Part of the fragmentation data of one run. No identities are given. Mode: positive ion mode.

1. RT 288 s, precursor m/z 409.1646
<mzs>409.169 370.875 357.222 352.861 341.224 340.214 339.214 334.038 332.845 325.148 321.201 316.840 292.893 256.878</mzs>
<intensities>80 37 38 32 31 20 89 25 24 21 100 38 21 22</intensities>

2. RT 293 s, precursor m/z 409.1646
<mzs>409.165 370.881 357.221 346.846 341.232 340.217 339.211 332.846 322.205 321.889 321.205 314.845 292.910 251.114</mzs>
<intensities>100 19 64 25 24 20 58 22 19 19 40 23 26 22</intensities>

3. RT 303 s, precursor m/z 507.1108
<mzs>507.108 489.106 407.061 370.874 339.213 321.201 266.141 261.163 260.157 246.169 246.146 245.166 244.160 151.808</mzs>
<intensities>16 32 17 17 25 26 16 38 48 18 24 100 50 16</intensities>

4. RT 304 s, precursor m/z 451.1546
<mzs>410.169 409.167 396.835 377.079 370.875 339.036 332.126 331.121 283.094 275.060 175.009 165.026 135.017 117.005</mzs>
<intensities>24 100 14 20 12 24 22 69 15 14 30 36 18 16</intensities>

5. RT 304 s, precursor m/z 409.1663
<mzs>409.167 388.881 352.863 339.211 334.851 323.211 323.146 322.206 321.200 316.846 314.849 274.883 256.868 210.214</mzs>
<intensities>100 16 21 69 14 14 12 17 57 12 14 15 14 14</intensities>

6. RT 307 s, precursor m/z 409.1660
<mzs>409.165 389.878 370.871 359.235 340.215 339.214 333.134 321.200 316.838 310.883 274.891 261.085 210.216 154.157</mzs>
<intensities>84 17 24 17 18 100 17 68 19 15 17 30 34 21</intensities>

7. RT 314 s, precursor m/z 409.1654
<mzs>409.165 370.874 368.880 357.219 352.862 340.215 339.214 334.853 327.034 322.209 321.203 314.845 210.221 210.073</mzs>
<intensities>100 10 9 20 9 9 50 9 12 14 29 10 22 12</intensities>

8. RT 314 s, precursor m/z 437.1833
<mzs>437.182 360.843 350.861 336.975 333.849 323.036 314.839 311.873 294.331 262.916 197.204 196.908 166.083 115.994</mzs>
<intensities>100 12 10 8 8 9 8 9 9 12 9 9 8 8</intensities>

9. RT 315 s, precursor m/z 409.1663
<mzs>409.164 370.875 357.227 352.403 343.201 340.220 339.212 332.858 322.212 321.202 316.841 265.207 218.045 120.041</mzs>
<intensities>100 9 8 5 6 6 24 5 5 16 7 5 5 5</intensities>

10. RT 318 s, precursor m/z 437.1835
<mzs>437.184 412.146 398.118 368.870 359.891 339.873 339.210 336.997 313.871 303.114 286.101 285.862 248.950 242.890</mzs>
<intensities>100 8 8 11 8 9 8 10 8 16 9 9 8 8</intensities>

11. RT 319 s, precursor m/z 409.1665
<mzs>409.165 370.876 357.220 350.872 341.232 340.214 339.213 322.204 321.204 291.852 289.279 232.932 229.061 200.925</mzs>
<intensities>100 9 13 6 7 6 30 9 14 4 4 6 4 4</intensities>

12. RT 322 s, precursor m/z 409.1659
<mzs>409.165 375.231 365.189 357.223 352.862 350.862 340.214 339.212 321.203 305.005 297.229 282.924 201.071 111.989</mzs>
<intensities>100 6 6 9 7 10 16 41 31 6 6 6 6 7</intensities>

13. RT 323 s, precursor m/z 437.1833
<mzs>437.183 385.197 378.863 350.866 320.880 312.860 303.119 303.099 263.874 259.153 242.098 223.055 191.052 174.049</mzs>
<intensities>100 6 10 11 6 6 6 9 6 6 6 7 36 9</intensities>

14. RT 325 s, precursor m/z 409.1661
<mzs>409.165 370.873 357.225 352.865 350.870 343.231 339.212 332.854 322.197 321.204 316.839 274.141 260.157 232.932</mzs>
<intensities>100 7 4 5 5 4 29 4 7 13 10 8 10 4</intensities>

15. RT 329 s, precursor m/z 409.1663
<mzs>409.166 368.867 361.096 357.222 352.864 340.217 339.213 330.706 323.207 322.206 321.203 320.883 316.840 227.035</mzs>
<intensities>100 4 3 10 6 5 19 3 4 4 18 3 5 4</intensities>

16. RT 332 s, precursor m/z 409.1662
<mzs>409.165 370.869 357.223 352.861 350.277 340.217 339.211 334.846 323.211 322.206 321.202 316.838 292.891 277.881</mzs>
<intensities>100 4 4 4 4 4 17 4 3 5 17 4 4 4</intensities>

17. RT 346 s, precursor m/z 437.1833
<mzs>437.184 400.845 392.344 378.859 350.877 342.842 325.213 318.032 317.146 314.848 306.159 306.001 284.876 162.088</mzs>
<intensities>100 5 4 6 5 7 5 5 6 6 5 5 6 5</intensities>

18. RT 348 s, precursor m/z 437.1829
<mzs>437.182 420.190 416.202 415.827 363.997 337.109 320.869 282.289 275.869 257.040 239.099 225.172 212.083 118.852</mzs>
<intensities>100 9 9 9 9 11 10 9 8 8 9 8 8 8</intensities>

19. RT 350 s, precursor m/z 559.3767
<mzs>292.160 289.191 288.189 273.197 272.195 271.180 270.178</mzs>
<intensities>4 17 76 32 100 8 19</intensities>

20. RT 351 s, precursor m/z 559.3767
<mzs>289.192 288.189 273.198 272.195 271.181 270.179</mzs>
<intensities>16 76 22 100 5 14</intensities>

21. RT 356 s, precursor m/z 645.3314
<mzs>645.330 630.137 501.278 499.277 476.206 475.205 440.203 354.221 353.222 333.112 332.814 315.097 197.042 162.070</mzs>
<intensities>100 15 10 19 14 28 10 10 55 15 12 38 9 15</intensities>

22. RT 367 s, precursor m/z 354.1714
<mzs>337.320 336.319 336.158 311.876 287.113 281.138 269.098 263.103 245.098 227.085 211.079 209.079 203.015 171.062</mzs>
<intensities>39 100 7 9 12 7 15 10 7 10 9 8 7 7</intensities>

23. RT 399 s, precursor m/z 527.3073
<mzs>527.308 382.255 381.251 358.186 357.179 346.143 286.202 229.135 212.131 211.125 211.086 187.053 169.041 120.882</mzs>
<intensities>100 13 50 7 38 2 2 3 8 48 3 4 7 2</intensities>

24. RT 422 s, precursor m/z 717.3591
<mzs>717.358 715.373 571.301 547.231 537.209 519.198 419.186 409.161 391.151 391.080 373.148 331.133 299.112 245.026</mzs>
<intensities>100 20 15 12 34 21 20 16 31 13 24 13 12 25</intensities>

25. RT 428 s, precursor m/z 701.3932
<mzs>701.393 699.421 699.385 651.323 632.426 568.762 556.340 555.342 504.229 503.234 464.981 409.276 399.210 159.008</mzs>
<intensities>100 8 7 7 7 8 14 9 11 11 7 14 11 8</intensities>

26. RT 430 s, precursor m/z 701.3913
<mzs>701.389 679.413 587.249 586.690 557.592 553.927 526.775 507.381 503.231 409.279 315.097 189.146 148.978 137.128</mzs>
<intensities>100 11 14 12 14 12 11 12 17 42 16 14 15 12</intensities>

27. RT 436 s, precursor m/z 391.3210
<mzs>391.320 351.369 318.117 281.145 262.922 215.051 212.854 186.081 185.151 182.993 157.005 138.970 124.985 123.076</mzs>
<intensities>100 3 3 3 4 3 3 3 3 3 3 3 4 3</intensities>

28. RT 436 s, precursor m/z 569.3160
<mzs>569.317 546.979 401.198 400.194 399.190 382.252 381.252 342.143 229.062 212.129 211.125 211.053 167.138 146.156</mzs>
<intensities>100 6 5 15 93 8 43 7 7 10 19 26 6 6</intensities>

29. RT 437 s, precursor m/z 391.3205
<mzs>391.321 386.875 357.225 350.233 315.840 276.894 266.865 208.774 189.097 185.011 149.014 139.999 124.986 105.000</mzs>
<intensities>100 9 6 6 7 8 9 8 6 6 6 7 10 7</intensities>

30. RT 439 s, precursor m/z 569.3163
<mzs>569.315 459.755 400.189 399.188 381.250 377.215 300.940 274.928 229.064 212.135 211.124 211.057 204.246 181.101</mzs>
<intensities>100 15 33 35 35 14 14 14 36 16 26 17 15 16</intensities>

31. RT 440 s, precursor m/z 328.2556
<mzs>328.255 326.242 232.083 194.906 187.192 186.054 185.077 184.068 175.061 172.072 160.073 159.065 159.018 153.915</mzs>
<intensities>100 12 5 5 5 5 10 8 6 9 7 7 6 5</intensities>

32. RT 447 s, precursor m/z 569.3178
<mzs>569.316 537.315 522.224 509.302 400.196 399.188 390.841 381.253 288.196 263.051 229.062 211.126 211.053 159.071</mzs>
<intensities>100 7 9 12 14 34 9 24 7 7 7 11 8 8</intensities>

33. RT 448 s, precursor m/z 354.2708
<mzs>354.271 321.383 282.840 273.130 259.149 247.860 242.150 186.085 182.802 182.106 173.079 172.072 159.062 130.930</mzs>
<intensities>100 2 2 2 2 2 3 4 2 2 7 15 6 2</intensities>

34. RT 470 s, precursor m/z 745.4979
<mzs>626.461 608.796 608.449 434.236 433.236 416.228 415.227 414.253 413.256 388.232 387.231 369.222 331.206 313.197</mzs>
<intensities>9 8 8 9 11 22 100 10 10 9 19 23 9 14</intensities>

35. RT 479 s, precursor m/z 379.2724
<mzs>373.004 354.748 339.224 333.108 331.046 301.362 296.869 282.018 245.869 213.894 213.226 194.931 185.081 165.123</mzs>
<intensities>77 73 78 73 79 77 67 78 100 74 73 67 65 79</intensities>

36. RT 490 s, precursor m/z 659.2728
<mzs>659.274 646.307 578.758 525.164 519.251 490.803 454.829 421.322 390.853 332.245 327.221 318.153 281.173 176.127</mzs>
<intensities>100 16 15 13 13 14 13 14 14 13 14 13 13 13</intensities>

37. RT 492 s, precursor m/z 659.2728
<mzs>659.273 657.229 623.732 549.293 545.556 488.413 456.697 413.168 410.834 369.226 351.283 335.130 315.137 116.052</mzs>
<intensities>100 4 4 4 4 4 4 4 4 4 4 4 4 4</intensities>

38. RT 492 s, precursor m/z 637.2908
<mzs>637.293 585.274 584.259 582.230 582.031 581.229 526.179 525.167 504.795 487.284 393.072 351.019 333.842 185.011</mzs>
<intensities>32 9 7 20 8 100 10 39 7 7 19 8 8 8</intensities>

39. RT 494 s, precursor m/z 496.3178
<mzs>496.319 493.827 476.246 471.182 450.803 402.829 390.872 299.046 297.239 295.185 288.934 230.921 226.947 206.044</mzs>
<intensities>100 15 14 13 13 20 13 13 13 15 16 15 13 13</intensities>

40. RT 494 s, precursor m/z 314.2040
<mzs>314.205 312.189 299.892 297.181 295.900 269.837 214.082 200.070 188.064 186.050 175.057 146.055 134.936 126.040</mzs>
<intensities>93 21 20 20 21 24 19 24 40 66 100 27 20 19</intensities>

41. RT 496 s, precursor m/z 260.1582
<mzs>260.158 258.142 243.145 198.921 188.067 187.051 186.049 176.060 175.059 173.078 147.064 146.056 139.071 108.999</mzs>
<intensities>100 8 6 6 17 10 8 21 81 10 13 17 7 6</intensities>

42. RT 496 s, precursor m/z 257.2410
<mzs>234.919 218.927 200.067 189.075 188.066 186.050 176.070 175.058 148.142 147.064 145.100 118.069 110.899 84.878</mzs>
<intensities>14 12 14 22 32 18 13 100 13 22 15 13 12 14</intensities>

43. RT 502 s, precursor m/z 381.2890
<mzs>360.235 359.242 342.234 333.199 332.207 331.206 315.238 315.197 313.198 296.196 295.187 219.089 191.063 112.024</mzs>
<intensities>13 11 14 11 13 81 10 13 100 18 57 15 10 24</intensities>

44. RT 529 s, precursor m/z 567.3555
<mzs>567.362 330.178 329.161 328.156 327.153 288.195 286.168 279.188 278.173 277.171 226.945 215.974 158.957 148.869</mzs>
<intensities>7 4 6 20 55 3 6 13 24 100 10 4 5 3</intensities>

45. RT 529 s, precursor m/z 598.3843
<mzs>598.384 549.507 527.149 523.315 499.371 483.025 439.186 386.242 385.232 381.227 328.046 232.123 188.099 133.016</mzs>
<intensities>100 4 4 4 4 4 4 4 4 4 4 4 4 4</intensities>

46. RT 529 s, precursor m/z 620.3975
<mzs>620.401 618.402 617.496 599.882 586.353 558.741 537.364 483.843 418.887 365.129 337.307 305.264 232.117 166.088</mzs>
<intensities>100 15 18 19 15 15 15 15 14 14 18 16 16 19</intensities>

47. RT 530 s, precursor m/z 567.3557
<mzs>567.352 507.336 373.162 328.154 327.152 326.915 313.172 288.188 278.171 277.171 226.946 224.901 164.043 49.949</mzs>
<intensities>5 4 3 24 49 4 4 5 15 100 10 3 3 3</intensities>

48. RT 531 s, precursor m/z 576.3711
<mzs>576.373 574.350 573.868 431.347 395.914 380.273 341.235 336.749 288.914 279.256 232.123 177.105 166.088 144.070</mzs>
<intensities>100 6 7 7 7 7 8 8 7 7 7 7 8 7</intensities>

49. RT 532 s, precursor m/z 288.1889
<mzs>288.189 286.173 202.079 201.068 200.068 189.070 188.066 187.056 186.050 176.062 175.058 174.050 147.063 146.056</mzs>
<intensities>100 22 10 5 9 9 14 6 34 13 71 4 7 9</intensities>

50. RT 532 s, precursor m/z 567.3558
<mzs>394.819 380.960 329.165 328.155 327.153 314.206 313.175 288.191 279.184 278.173 277.171 231.992 227.956 226.945</mzs>
<intensities>3 3 5 6 48 5 7 6 11 12 100 4 3 7</intensities>

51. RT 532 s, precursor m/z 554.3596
<mzs>554.359 552.373 552.335 551.380 551.320 477.211 471.420 435.355 417.745 358.779 309.198 210.118 133.081 84.037</mzs>
<intensities>100 9 6 16 7 6 5 5 6 5 5 5 5 5</intensities>

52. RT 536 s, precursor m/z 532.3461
<mzs>532.347 512.397 511.388 406.981 391.010 349.173 313.268 304.786 273.160 259.938 255.159 250.167 241.909 210.112</mzs>
<intensities>100 5 4 4 4 4 5 4 4 5 5 4 4 4</intensities>

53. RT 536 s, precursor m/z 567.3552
<mzs>567.361 533.354 532.353 381.258 329.168 328.158 327.153 313.179 279.182 278.172 277.171 264.851 226.944 134.179</mzs>
<intensities>5 5 11 3 11 10 49 8 14 12 100 4 12 3</intensities>

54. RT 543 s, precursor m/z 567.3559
<mzs>567.357 328.154 327.152 313.169 302.170 288.188 286.171 278.174 277.170 272.191 260.159 240.914 226.948 184.175</mzs>
<intensities>9 10 51 3 5 5 8 17 100 8 4 4 5 5</intensities>

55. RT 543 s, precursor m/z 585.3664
<mzs>585.363 583.427 583.351 582.363 542.318 421.922 415.164 402.184 329.245 299.831 299.211 298.207 274.174 270.196</mzs>
<intensities>100 7 79 10 7 6 8 6 7 6 9 6 7 6</intensities>

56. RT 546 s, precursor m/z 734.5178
<mzs>716.497 577.496 576.491 575.489 512.448 366.932 323.129 319.249 313.264 279.219 249.190 239.213 184.068 141.164</mzs>
<intensities>6 22 38 100 5 5 5 8 7 5 5 6 6 6</intensities>

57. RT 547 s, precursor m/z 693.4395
<mzs>693.438 691.165 690.432 655.105 623.434 512.767 486.327 458.166 437.206 413.273 351.060 276.940 226.948 211.081</mzs>
<intensities>100 15 11 11 13 11 14 12 12 13 11 14 11 14</intensities>

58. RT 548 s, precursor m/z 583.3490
<mzs>583.350 578.691 522.341 514.359 415.180 331.202 312.875 310.911 308.900 293.147 280.117 244.045 165.082 107.083</mzs>
<intensities>100 8 14 9 8 8 13 9 10 10 14 8 8 9</intensities>

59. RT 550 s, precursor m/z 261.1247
<mzs>261.121 221.066 207.027 190.083 189.072 188.067 176.062 175.057 154.812 147.062 146.036 133.049 131.071 60.082</mzs>
<intensities>28 10 10 10 18 22 34 100 11 23 10 10 10 11</intensities>

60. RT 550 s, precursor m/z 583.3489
<mzs>583.350 522.346 401.185 391.836 380.873 327.300 288.198 282.136 281.131 211.091 197.037 182.162 172.091 133.078</mzs>
<intensities>100 23 7 6 7 7 6 32 45 6 7 6 8 6</intensities>

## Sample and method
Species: Pseudomonas aeruginosa
Acquired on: maXis
Strain: clinical isolate
Method: maXis
Extract: crude extract
Dataset: Pseudomonas aeruginosa clinic isolates crude extraction Dataset
